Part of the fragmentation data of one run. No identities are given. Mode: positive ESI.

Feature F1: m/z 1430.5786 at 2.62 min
177.076(100) / 127.039(13) / 159.066(11) / 145.050(10) / 129.055(5) / 163.060(4)

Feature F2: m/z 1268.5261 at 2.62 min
177.076(100) / 127.039(14) / 159.066(12) / 145.050(10) / 129.055(5) / 178.079(3)

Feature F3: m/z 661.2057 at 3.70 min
561.189(100) / 513.181(47) / 562.192(19) / 661.206(17) / 541.184(11) / 543.178(11) / 428.091(11) / 344.070(10) / 514.185(7) / 643.196(6)

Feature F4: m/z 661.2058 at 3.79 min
561.189(100) / 513.181(44) / 562.193(17) / 661.205(16) / 543.179(13) / 428.092(12) / 344.070(11) / 541.185(11) / 643.196(7) / 526.151(6)

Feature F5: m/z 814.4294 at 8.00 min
769.372(100) / 770.375(26) / 649.351(10) / 344.070(6) / 751.362(5) / 580.330(4) / 543.178(4) / 343.062(2)

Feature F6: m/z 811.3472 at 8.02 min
445.058(100) / 399.052(71) / 811.346(20) / 427.047(13) / 446.060(13) / 767.378(10) / 400.054(9) / 551.503(6) / 401.068(4) / 666.275(3)

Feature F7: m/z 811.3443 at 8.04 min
445.058(100) / 399.052(69) / 811.347(27) / 427.047(12) / 446.060(9) / 551.505(9) / 401.067(4) / 400.055(4) / 123.081(4) / 123.042(3)

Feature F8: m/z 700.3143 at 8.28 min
659.289(100) / 660.292(23) / 700.315(15)

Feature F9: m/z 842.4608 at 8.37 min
797.404(100) / 798.406(28) / 677.382(11) / 344.070(6) / 779.393(5) / 543.178(4) / 608.361(3) / 678.385(3) / 526.153(2)

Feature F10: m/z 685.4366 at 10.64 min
685.437(100) / 123.042(13) / 209.079(7) / 195.099(6) / 137.057(6) / 325.163(4) / 315.072(4) / 253.105(4) / 223.094(4) / 397.184(4)

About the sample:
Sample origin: Streptomyces sp.
Acquired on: Q Exactive
Preparation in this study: Strains grown 14 days at 28 C on solid ISP-2 in 96-deep-well plates, extracted with methanol by sonication, dried, redissolved in 50% methanol. Kinetex C18 UHPLC, Q Exactive, positive mode DDA.
Time: 14 days
Medium: ISP-2 agar
Extract: methanol
Material: culture extract
Method: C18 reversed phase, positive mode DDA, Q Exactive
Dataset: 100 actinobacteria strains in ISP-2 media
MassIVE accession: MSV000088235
